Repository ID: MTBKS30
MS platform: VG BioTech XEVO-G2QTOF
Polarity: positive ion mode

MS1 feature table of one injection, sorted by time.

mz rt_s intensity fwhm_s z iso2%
197.114 657 1.3e2 17 - -
459.305 658 5.8e2 13 - -
167.105 658 4.3e2 5 - -
110.019 658 4.0e2 14 - -
591.371 658 2.7e2 9 - -
249.149 658 2.6e2 8 - -
591.399 658 2.0e2 20 - -
527.431 658 1.6e2 8 - -
621.294 658 1.5e2 9 - -
565.156 658 1.3e2 8 - -
377.332 658 5.8e2 11 1 -
669.285 658 5.6e2 4 - -
421.350 658 5.4e2 10 - -
371.260 658 3.8e2 10 - -
273.132 658 3.6e2 5 - -
702.536 658 3.2e2 6 - -
415.273 658 3.0e2 12 - -
151.096 658 2.9e2 4 - -
158.154 658 2.9e2 9 - -
163.108 658 1.9e2 9 - -
394.346 658 1.5e2 11 - -
242.283 658 1.5e2 11 - -
183.135 658 1.4e2 11 - -
136.062 658 1.3e2 9 - -
415.285 659 3.6e2 8 - -
297.248 659 2.9e2 15 - -
293.211 659 1.8e2 9 - -
102.092 659 1.8e2 11 - -
333.302 660 2.7e2 5 - -
100.076 660 1.2e2 12 - -
671.295 662 1.7e2 12 - -
285.271 662 1.2e2 6 - -
339.352 662 5.4e2 7 - -
279.161 662 2.3e2 15 - -
245.112 662 2.0e2 13 - -
124.086 665 4.0e2 22 - -
669.293 665 3.6e2 7 - -
149.025 665 3.4e2 4 - -
608.264 665 3.3e2 10 - -
435.285 665 2.9e2 12 - -
282.249 665 2.2e2 5 - -
121.064 665 2.0e2 9 - -
315.256 665 1.9e2 7 - -
343.229 665 1.8e2 13 - -
295.230 665 1.6e2 10 - -
289.208 665 1.3e2 7 - -
655.380 665 1.2e2 7 - -
654.294 666 4.4e2 6 - -
669.265 666 3.1e2 10 - -
624.267 666 2.5e2 7 - -
235.182 667 3.3e2 17 - -
357.244 667 1.4e2 16 - -
845.494 668 2.9e2 4 - -
142.098 668 2.8e2 31 - -
283.171 668 1.3e2 9 - -
615.389 668 1.3e2 5 - -
825.527 669 3.3e2 5 - -
671.308 669 2.8e2 9 - -
170.096 669 2.7e2 10 - -
240.153 669 2.5e2 6 - -
59.060 669 1.9e2 11 - -
345.250 669 1.2e2 11 - -
240.158 670 3.0e2 10 - -
617.425 670 2.6e2 12 - -
283.261 671 3.2e2 5 - -
242.286 671 2.3e2 8 - -
202.180 671 1.8e2 9 - -
295.218 671 1.7e2 11 - -
235.178 673 3.1e2 16 - -
289.141 673 2.6e2 8 - -
641.259 673 2.5e2 7 - -
607.264 673 1.9e2 7 - -
102.075 673 1.5e2 9 - -
297.241 673 1.5e2 8 - -
584.490 673 1.2e2 11 - -
284.333 674 2.2e2 19 - -
293.211 674 1.9e2 7 - -
496.421 674 1.6e2 7 - -
326.380 674 1.4e2 10 - -
289.137 674 1.4e2 8 - -
632.223 674 1.4e2 4 - -
628.505 674 1.3e2 7 - -
633.237 674 1.2e2 6 - -
621.261 674 5.1e2 3 - -
163.113 674 3.2e2 8 - -
128.106 674 2.8e2 7 - -
845.474 674 2.8e2 6 - -
540.446 674 1.6e2 6 - -
435.291 674 1.6e2 9 - -
649.416 674 1.6e2 11 - -
650.422 674 1.3e2 7 - -
341.216 674 1.2e2 9 - -
116.070 674 1.2e2 10 - -
102.090 676 1.5e2 22 - -
829.488 676 4.9e2 10 1 -
429.299 676 3.5e2 9 - -
240.162 676 3.3e2 6 - -
590.257 676 3.2e2 5 - -
315.192 676 2.6e2 10 - -
335.193 676 1.9e2 11 - -
